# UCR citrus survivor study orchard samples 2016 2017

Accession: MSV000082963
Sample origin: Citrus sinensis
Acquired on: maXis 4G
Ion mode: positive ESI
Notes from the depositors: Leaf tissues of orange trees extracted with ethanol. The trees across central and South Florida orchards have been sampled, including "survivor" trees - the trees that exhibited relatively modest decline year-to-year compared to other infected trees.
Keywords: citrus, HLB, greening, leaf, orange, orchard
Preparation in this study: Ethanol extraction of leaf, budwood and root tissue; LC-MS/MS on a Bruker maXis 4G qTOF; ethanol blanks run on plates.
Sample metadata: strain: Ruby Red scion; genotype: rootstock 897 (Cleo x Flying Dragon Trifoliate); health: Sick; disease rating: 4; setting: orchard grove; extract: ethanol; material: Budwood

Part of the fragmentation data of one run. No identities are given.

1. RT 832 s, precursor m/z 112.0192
97.0092,"100"|106.0152,"50"|98.0075,"46"|88.0073,"30"|100.0122,"25"|109.0203,"24"|110.0192,"21"|101.0160,"18"|91.0148,"15"|79.9953,"13"

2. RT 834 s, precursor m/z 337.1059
337.1047,"100"|82.0758,"5"|335.2679,"4"|335.1034,"4"|158.9668,"3"|190.9008,"3"|132.9927,"3"|305.0780,"3"|255.8977,"3"|175.1076,"3"

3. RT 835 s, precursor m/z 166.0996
166.1006,"100"|124.0871,"66"|125.0826,"17"|148.0883,"16"|122.0858,"10"|123.0834,"10"|83.0592,"9"|149.0670,"9"|109.0909,"8"|80.9491,"7"

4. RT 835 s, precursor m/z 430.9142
226.9512,"100"|158.9624,"50"|90.9764,"26"|294.9435,"17"|313.1942,"14"|265.9680,"13"|428.6652,"13"|383.7505,"12"|80.9502,"12"|428.2147,"12"

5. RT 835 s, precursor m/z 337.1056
337.1046,"100"|190.9059,"9"|151.0963,"5"|335.1813,"4"|165.9470,"4"|203.0545,"3"|292.1594,"3"|326.1568,"3"|268.8269,"3"|287.0137,"3"

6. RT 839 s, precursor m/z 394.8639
226.9530,"100"|90.9774,"53"|393.3018,"31"|158.9648,"25"|393.2133,"13"|184.8886,"10"|379.3126,"9"|80.9507,"9"|219.9409,"9"|257.9698,"8"

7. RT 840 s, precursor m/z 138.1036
138.1059,"100"|116.9744,"12"|111.0916,"7"|80.9397,"5"

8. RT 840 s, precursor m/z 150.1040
150.1041,"100"|123.0902,"15"|109.0917,"8"|80.9481,"6"|104.9891,"6"|133.0761,"5"|107.9681,"3"

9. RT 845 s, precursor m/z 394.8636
226.9514,"100"|393.2989,"54"|158.9660,"50"|90.9766,"42"|393.2081,"24"|377.3432,"18"|158.9409,"13"|309.9846,"12"|346.7764,"12"|84.0810,"11"

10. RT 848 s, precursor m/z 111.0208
106.0153,"100"|97.0117,"52"|98.0104,"45"|78.9984,"38"|88.0048,"35"|100.0114,"33"|109.0195,"33"|89.0015,"20"|107.0123,"17"

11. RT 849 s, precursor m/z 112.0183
106.0152,"100"|97.0099,"94"|89.0007,"79"|98.0081,"75"|109.0189,"47"|88.0031,"25"|108.0133,"24"|101.1231,"16"|99.0048,"12"

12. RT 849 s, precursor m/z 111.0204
97.0105,"100"|106.0138,"69"|98.0073,"34"|88.0069,"26"|109.0201,"25"|89.0027,"13"|107.0033,"11"|108.9753,"5"|100.9524,"5"

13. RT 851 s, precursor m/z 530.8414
226.9534,"100"|90.9771,"42"|362.9252,"22"|326.9672,"10"|347.2247,"9"|170.0293,"8"|404.9413,"8"|260.8920,"8"|80.9494,"7"|192.9382,"7"

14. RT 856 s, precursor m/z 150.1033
150.1050,"100"|80.9465,"20"|82.9453,"17"|133.0775,"15"|109.0337,"12"|122.0854,"11"|132.0575,"11"|110.0788,"6"|124.0850,"4"

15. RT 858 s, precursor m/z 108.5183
96.0080,"100"

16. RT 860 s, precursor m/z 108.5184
106.0053,"100"

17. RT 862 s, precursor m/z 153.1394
153.1402,"100"|79.9705,"10"|135.0572,"7"|137.0992,"5"|110.0756,"5"|113.0701,"5"|135.9714,"4"|109.0578,"3"

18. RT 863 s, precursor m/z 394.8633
226.9503,"100"|158.9657,"46"|90.9776,"36"|393.2891,"12"|196.1410,"10"|160.9738,"9"|393.2202,"9"|308.8994,"9"|184.8906,"7"|299.1221,"7"

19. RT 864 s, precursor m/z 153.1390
153.1404,"100"|135.0911,"10"|109.0767,"7"|112.0920,"7"|145.1602,"5"|111.0678,"5"|134.0684,"4"|98.0779,"4"|112.0761,"4"|126.0880,"4"

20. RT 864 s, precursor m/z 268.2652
268.2659,"100"|226.2522,"24"|83.0874,"23"|148.1101,"10"|211.1255,"9"|99.1131,"9"|132.9865,"9"|183.0978,"8"|100.0764,"8"|200.9467,"7"

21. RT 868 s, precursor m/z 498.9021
226.9520,"100"|158.9647,"29"|90.9772,"20"|184.8889,"15"|362.9219,"15"|294.9443,"13"|228.9540,"10"|311.3093,"10"|497.3188,"8"|298.9509,"8"

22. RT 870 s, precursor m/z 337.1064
337.1067,"100"|195.0816,"6"|161.0153,"6"|135.1192,"5"|226.9534,"5"|294.1118,"5"|296.3273,"5"|218.9925,"4"|311.9588,"4"|184.8885,"4"

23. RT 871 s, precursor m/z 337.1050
337.1060,"100"|82.9465,"10"|190.9108,"9"|158.9639,"7"|200.8666,"6"|135.0092,"6"|140.9720,"6"|200.9525,"6"|269.8577,"5"|80.9480,"5"

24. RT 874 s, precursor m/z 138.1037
138.1042,"100"|122.0688,"3"|122.0861,"3"|96.0587,"3"|80.0388,"2"|95.0237,"2"|110.0728,"2"|97.0767,"1"

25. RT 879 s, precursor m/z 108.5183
98.0156,"100"|107.0151,"86"|97.0095,"68"|96.0093,"65"|88.0045,"39"|106.0165,"36"|100.0154,"35"|93.0081,"26"|97.9517,"24"|100.9866,"24"

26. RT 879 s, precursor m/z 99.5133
97.0104,"100"|88.0043,"36"|89.0023,"9"|98.0054,"7"|96.0124,"3"|92.9536,"3"|90.0328,"3"|79.0001,"2"|93.0031,"2"|76.9330,"2"

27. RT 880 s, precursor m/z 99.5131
97.0101,"100"|88.0060,"38"|98.0079,"27"|96.0098,"9"|89.0026,"9"|87.0044,"8"|92.9474,"4"|94.9438,"3"|91.0105,"2"|87.9842,"2"

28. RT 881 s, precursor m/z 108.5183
96.0105,"100"|87.0046,"65"|98.0139,"55"|97.0102,"16"|95.0128,"14"|99.9485,"6"|90.9467,"5"|106.0134,"5"|95.0352,"5"|86.0097,"5"

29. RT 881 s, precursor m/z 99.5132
97.0104,"100"|87.0054,"30"|88.0044,"24"|96.0105,"16"|98.0084,"13"|90.9488,"6"|79.0027,"3"|88.0245,"2"|89.9513,"2"|96.9865,"2"

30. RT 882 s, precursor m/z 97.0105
87.0051,"100"|86.0083,"16"|97.0129,"14"|74.9376,"5"

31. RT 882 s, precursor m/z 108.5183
87.0047,"100"|96.0101,"75"|98.0151,"21"|86.0064,"15"|77.9995,"12"|105.0164,"10"|97.0282,"7"|97.0029,"6"|90.9465,"5"|99.0112,"3"

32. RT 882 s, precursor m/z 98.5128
87.0045,"100"|96.0109,"92"|97.0121,"60"|88.0094,"20"|95.0136,"19"|90.9495,"16"|77.9972,"12"|89.0037,"11"|96.0913,"11"|92.0084,"8"

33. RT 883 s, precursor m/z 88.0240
86.0082,"100"|85.0096,"82"|78.0001,"61"

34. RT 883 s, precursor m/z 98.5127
96.0099,"100"|87.0045,"85"|97.0102,"24"|78.0004,"6"|78.9992,"5"|90.9482,"5"|86.0092,"4"|87.9948,"3"

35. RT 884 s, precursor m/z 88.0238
86.0076,"100"|82.9959,"30"|88.0234,"28"|78.0003,"25"

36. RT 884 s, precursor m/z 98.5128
96.0097,"100"|87.0050,"51"|97.0114,"13"|88.0063,"9"|78.0007,"8"|90.9474,"7"|86.0064,"4"|95.0078,"4"|95.0326,"3"|88.0348,"3"

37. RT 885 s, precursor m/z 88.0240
86.0052,"100"|77.9990,"46"|77.9883,"23"

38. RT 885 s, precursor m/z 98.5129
87.0051,"100"|96.0091,"96"|97.0094,"14"|90.9480,"5"|77.9979,"5"|88.1217,"4"|88.0235,"3"|87.9877,"3"|92.8741,"2"|84.0031,"2"

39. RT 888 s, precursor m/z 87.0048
87.0049,"100"|76.9941,"29"

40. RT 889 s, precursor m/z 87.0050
86.0062,"100"|87.0085,"8"|85.9522,"7"|86.5052,"3"|87.1640,"3"

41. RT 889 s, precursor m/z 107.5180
86.0074,"100"|95.0138,"21"|99.0138,"19"|96.0097,"19"|87.0031,"14"|77.0014,"12"|86.9894,"7"|77.9996,"6"|104.0167,"6"|97.9887,"6"

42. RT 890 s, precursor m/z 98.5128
87.0049,"100"|96.0099,"92"|77.9997,"9"|86.0059,"8"|90.9494,"5"|95.0093,"2"|97.0119,"2"|90.0094,"1"|86.9327,"1"|83.0000,"1"

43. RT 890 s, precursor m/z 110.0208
87.0050,"100"|96.0101,"71"|99.0136,"25"|110.0211,"7"|77.9996,"7"|98.0149,"5"|105.0160,"5"|86.0079,"4"|99.9489,"4"|97.0113,"4"

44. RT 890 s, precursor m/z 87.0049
87.0032,"100"|77.0020,"53"

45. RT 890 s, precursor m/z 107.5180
86.0074,"100"|95.0115,"76"|94.9996,"49"|87.0055,"37"|77.0023,"27"|104.0156,"15"|93.9326,"12"|105.0153,"11"|98.0162,"11"|99.0141,"11"

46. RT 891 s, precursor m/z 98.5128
87.0050,"100"|96.0099,"92"|90.9472,"6"|95.0124,"5"|86.0088,"4"|78.0001,"3"|97.0090,"3"|95.9673,"1"

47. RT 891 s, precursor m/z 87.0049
87.0052,"100"|74.9379,"43"|85.0042,"39"

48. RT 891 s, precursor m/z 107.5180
95.0125,"100"|86.0074,"90"|87.0056,"52"|77.0014,"26"|98.0149,"19"|97.9542,"17"|81.9982,"10"|79.0911,"9"|96.0071,"7"|91.9633,"7"

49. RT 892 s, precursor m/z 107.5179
86.0078,"100"|95.0123,"35"|87.0066,"18"|98.0141,"12"|77.0004,"8"|96.0097,"7"|88.9538,"7"|95.9921,"6"|97.9887,"6"|90.9677,"5"

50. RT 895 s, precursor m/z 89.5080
87.0049,"100"|86.0072,"6"|77.9998,"4"|88.0061,"1"

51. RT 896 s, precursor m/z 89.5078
87.0051,"100"|86.0077,"6"|78.0010,"5"|87.0559,"1"

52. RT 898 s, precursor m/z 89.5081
87.0051,"100"|86.0071,"3"|78.0000,"2"

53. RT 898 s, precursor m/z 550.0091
526.9920,"100"|115.9595,"27"|133.9696,"21"|527.4981,"17"|538.5069,"17"|525.9921,"13"|528.0023,"12"|247.9332,"11"|321.9259,"7"|537.9996,"5"

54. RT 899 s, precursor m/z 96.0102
87.0043,"100"|96.0106,"69"|86.0076,"32"|90.9478,"12"|77.9996,"7"|85.0089,"6"|80.9768,"5"|88.0074,"4"

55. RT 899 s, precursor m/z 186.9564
163.9398,"100"|181.9530,"66"|114.9719,"52"|145.9279,"36"|118.9422,"32"|146.9602,"29"|135.9439,"27"|136.9560,"23"|159.9706,"21"|116.9728,"18"

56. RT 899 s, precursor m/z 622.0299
622.0305,"100"|287.9515,"12"|393.9691,"11"|351.9599,"9"|245.9452,"9"|204.9747,"9"|246.9238,"8"|289.9424,"7"|267.9392,"6"|243.9358,"6"

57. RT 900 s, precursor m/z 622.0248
622.0273,"100"|331.9498,"11"|247.9312,"9"|245.9386,"8"|269.9399,"8"|329.9559,"8"|267.9468,"7"|243.9394,"6"|244.9180,"6"|393.9712,"6"

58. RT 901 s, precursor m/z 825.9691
825.9696,"100"|581.9302,"27"|693.9572,"21"|472.9220,"15"|710.8536,"15"|275.9091,"14"|727.2954,"13"|662.5560,"13"|716.5607,"13"|695.9518,"12"

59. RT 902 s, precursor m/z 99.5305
87.0049,"100"|96.0101,"50"|90.9491,"8"|77.9994,"7"|86.0074,"5"|88.0067,"3"|97.0110,"3"|95.0101,"3"|98.0094,"2"|79.0174,"2"
